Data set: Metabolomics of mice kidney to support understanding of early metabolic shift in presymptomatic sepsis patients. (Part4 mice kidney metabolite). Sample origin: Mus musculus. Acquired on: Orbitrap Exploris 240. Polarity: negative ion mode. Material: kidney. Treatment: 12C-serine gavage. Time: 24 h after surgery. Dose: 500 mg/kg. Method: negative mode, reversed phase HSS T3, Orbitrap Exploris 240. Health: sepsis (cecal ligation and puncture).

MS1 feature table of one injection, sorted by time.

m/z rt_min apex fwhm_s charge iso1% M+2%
243.135 6.91 1.8e5 3 - - -
495.246 6.91 1.8e5 2 - - -
444.196 6.91 1.6e5 3 - - -
357.128 6.91 1.6e5 3 - - -
449.240 6.91 1.5e5 3 - - -
464.238 6.91 1.1e5 3 - - -
487.214 6.91 1.1e5 2 - - -
411.261 6.91 9.9e4 3 - - -
501.197 6.91 9.4e4 3 - - -
198.114 6.91 7.8e4 3 - - -
564.318 6.92 4.6e5 3 1 30 29
454.267 6.92 4.6e5 3 1 22 -
642.333 6.92 4.5e5 3 - - -
675.311 6.92 4.3e5 3 - - -
528.341 6.92 3.2e5 3 - - -
516.286 6.92 2.9e5 2 - - -
591.336 6.92 2.1e5 3 - - -
650.814 6.92 1.9e5 3 - - -
214.108 6.92 1.7e5 4 - - -
574.346 6.92 1.7e5 3 - - -
456.062 6.92 1.6e5 3 - - -
562.267 6.92 1.1e5 3 - - -
628.404 6.92 8.9e4 3 - - -
600.290 6.93 5.3e5 3 2 59 -
648.292 6.93 4.5e5 3 1 37 34
658.321 6.93 4.2e5 3 1 37 -
726.308 6.93 3.6e5 3 1 40 -
206.082 6.93 2.9e5 3 - - -
617.313 6.93 2.6e5 3 1 35 -
372.214 6.93 2.3e5 6 1 15 -
461.089 6.93 2.1e5 3 - - -
671.298 6.93 1.9e5 3 - - -
628.315 6.93 1.6e5 3 - - -
740.346 6.93 1.3e5 4 - - -
174.056 6.93 1.2e5 3 - - -
662.329 6.93 1.1e5 3 - - -
445.210 6.93 9.0e4 3 - - -
392.183 6.93 8.0e4 3 - - -
358.198 6.94 5.6e5 5 1 15 43
348.193 6.94 4.9e5 3 1 17 -
547.239 6.94 4.4e5 3 1 30 -
344.219 6.94 4.4e5 3 1 17 -
529.250 6.94 4.3e5 3 1 24 -
430.160 6.94 3.3e5 3 - - -
451.233 6.94 3.2e5 3 - - -
415.256 6.94 2.7e5 3 - - -
469.223 6.94 2.6e5 3 - - -
543.228 6.94 2.4e5 3 - - -
475.241 6.94 2.2e5 3 - - -
478.252 6.94 1.9e5 3 - - -
762.384 6.94 1.8e5 3 1 45 -
479.251 6.94 1.7e5 3 - - -
458.212 6.94 1.5e5 3 - - -
384.154 6.94 1.4e5 3 - - -
527.321 6.94 1.3e5 5 - - -
461.262 6.94 1.3e5 4 - - -
465.213 6.94 1.3e5 3 - - -
492.230 6.94 1.2e5 3 - - -
453.230 6.94 1.1e5 3 - - -
416.092 6.94 1.1e5 3 - - -
744.361 6.94 1.1e5 3 - - -
447.246 6.94 9.0e4 10 - - -
433.246 6.95 5.4e5 3 1 21 -
201.113 6.95 2.7e5 3 - - -
406.199 6.95 1.7e5 3 - - -
747.353 6.95 1.5e5 3 1 38 70
274.166 6.95 1.4e5 3 - - -
463.219 6.95 1.2e5 3 - - -
393.190 6.95 1.1e5 4 - - -
748.847 6.95 9.0e4 3 2 119 -
332.162 6.95 9.0e4 5 - - -
827.882 6.96 5.3e5 3 2 91 -
438.224 6.96 1.5e5 5 - - -
506.212 6.96 1.4e5 4 - - -
730.450 6.96 1.3e5 3 - - -
683.845 6.96 8.4e4 3 - - -
485.218 6.97 4.9e5 3 1 24 33
378.203 6.97 3.6e5 3 1 21 -
362.208 6.97 3.5e5 3 - - -
616.310 6.97 3.4e5 3 - - -
512.237 6.97 3.0e5 3 - - -
495.246 6.97 2.7e5 3 - - -
660.336 6.97 2.6e5 3 2 63 -
389.162 6.97 1.8e5 3 - - -
508.223 6.97 1.6e5 3 - - -
776.493 6.97 1.6e5 3 - - -
637.284 6.97 1.5e5 3 - - -
433.192 6.97 1.4e5 3 - - -
406.235 6.97 1.2e5 7 1 25 -
691.440 6.97 9.7e4 4 - - -
492.196 6.97 8.8e4 4 - - -
549.218 6.98 6.2e5 3 1 29 -
435.225 6.98 4.7e5 3 - - -
758.384 6.98 4.7e5 3 1 41 -
364.188 6.98 4.5e5 3 1 24 -
471.202 6.98 4.0e5 5 1 23 30
236.093 6.98 3.8e5 3 - - -
391.199 6.98 2.8e5 3 - - -
498.221 6.98 2.6e5 3 - - -
481.230 6.98 2.3e5 3 1 32 -
659.381 6.98 1.8e5 3 - - -
612.322 6.98 1.8e5 3 1 60 -
545.228 6.98 1.8e5 3 - - -
242.140 6.98 1.7e5 3 - - -
245.096 6.98 1.6e5 3 - - -
778.471 6.98 1.6e5 3 - - -
494.208 6.98 1.5e5 3 - - -
577.268 6.98 1.5e5 3 - - -
534.307 6.98 9.5e4 3 - - -
498.330 6.99 3.3e5 3 1 33 -
608.330 6.99 1.8e5 3 - - -
503.309 6.99 1.1e5 4 1 40 -
622.346 6.99 8.9e4 5 - - -
685.487 7.00 6.2e5 3 1 41 -
684.358 7.00 6.1e5 3 1 36 -
334.177 7.00 4.4e5 3 1 23 -
378.216 7.00 3.9e5 3 1 21 37
405.235 7.00 2.9e5 3 - - -
74.025 7.00 2.5e5 3 - - -
401.221 7.00 2.0e5 3 - - -
657.384 7.00 1.8e5 3 - - -
240.085 7.00 1.6e5 3 - - -
676.317 7.00 1.5e5 5 - - -
272.023 7.00 1.3e5 3 - - -
127.076 7.00 1.2e5 3 - - -
318.192 7.00 1.1e5 3 - - -
598.307 7.00 1.1e5 3 - - -
317.020 7.00 1.1e5 3 - - -
752.336 7.00 1.1e5 3 2 58 -
776.882 7.00 9.6e4 3 2 91 -
199.043 7.00 9.1e4 3 - - -
726.405 7.00 9.1e4 4 - - -
536.289 7.00 9.0e4 3 - - -
410.227 7.00 8.9e4 3 - - -
350.151 7.02 4.4e5 3 1 21 -
244.985 7.02 1.9e5 4 - - -
872.956 7.02 1.7e5 3 2 99 -
562.292 7.02 1.6e5 2 - - -
443.288 7.02 1.5e5 4 - - -
399.261 7.02 1.2e5 5 - - -
429.272 7.02 1.2e5 2 - - -
180.989 7.02 1.1e5 4 - - -
799.872 7.02 9.9e4 3 - - -
448.170 7.02 9.9e4 3 - - -
583.309 7.02 9.5e4 3 - - -
229.108 7.02 9.3e4 3 - - -
457.267 7.02 8.9e4 6 - - -
614.302 7.02 8.1e4 3 1 38 -
500.310 7.02 8.1e4 4 - - -
425.163 7.03 5.3e5 3 1 16 34
644.345 7.03 4.7e5 3 1 36 -
389.186 7.03 4.4e5 3 1 16 -
452.182 7.03 3.4e5 3 - - -
435.192 7.03 1.8e5 3 - - -
688.298 7.03 1.2e5 3 - - -
595.346 7.03 1.1e5 2 - - -
373.188 7.03 1.0e5 3 - - -
408.214 7.04 1.5e5 3 - - -
439.293 7.04 1.3e5 5 1 28 -
476.201 7.04 1.1e5 3 - - -
398.185 7.04 1.1e5 3 - - -
374.211 7.05 4.7e5 3 1 16 -
488.205 7.05 1.9e5 3 - - -
559.242 7.05 1.2e5 3 - - -
410.189 7.05 8.0e4 3 - - -
217.108 7.06 4.4e5 3 1 11 -
822.405 7.06 1.6e5 3 1 57 -
624.324 7.06 1.3e5 3 1 36 -
812.376 7.06 1.1e5 3 - - -
563.234 7.06 1.0e5 3 - - -
546.307 7.06 1.0e5 3 - - -
157.087 7.06 8.9e4 3 - - -
273.146 7.06 8.8e4 3 - - -
890.391 7.06 8.6e4 3 - - -
839.395 7.06 8.5e4 3 - - -
376.224 7.07 2.2e5 6 - - -
392.183 7.07 1.8e5 4 1 19 -
901.416 7.08 2.7e5 3 2 96 -
463.220 7.08 2.0e5 3 - - -
405.214 7.08 1.5e5 3 1 25 -
364.188 7.08 1.1e5 3 - - -
441.308 7.09 4.1e5 3 1 25 -
483.239 7.09 2.7e5 4 1 26 27
510.257 7.09 1.6e5 4 1 31 -
363.166 7.09 1.5e5 3 - - -
230.986 7.09 1.0e5 3 - - -
255.087 7.09 1.0e5 3 - - -
555.302 7.09 8.9e4 3 1 43 -
348.193 7.09 8.8e4 3 - - -
528.285 7.09 8.1e4 3 1 36 -
596.292 7.09 8.0e4 3 - - -
356.255 7.10 4.8e5 8 1 20 -
561.255 7.10 3.8e5 5 1 28 -
144.045 7.10 3.2e5 3 - - -
493.267 7.10 2.6e5 4 1 29 -
378.203 7.10 2.0e5 3 - - -
447.261 7.10 2.0e5 5 1 24 -
506.245 7.10 8.7e4 3 - - -
417.214 7.10 8.1e4 5 1 41 -
261.134 7.12 3.4e5 3 - - -
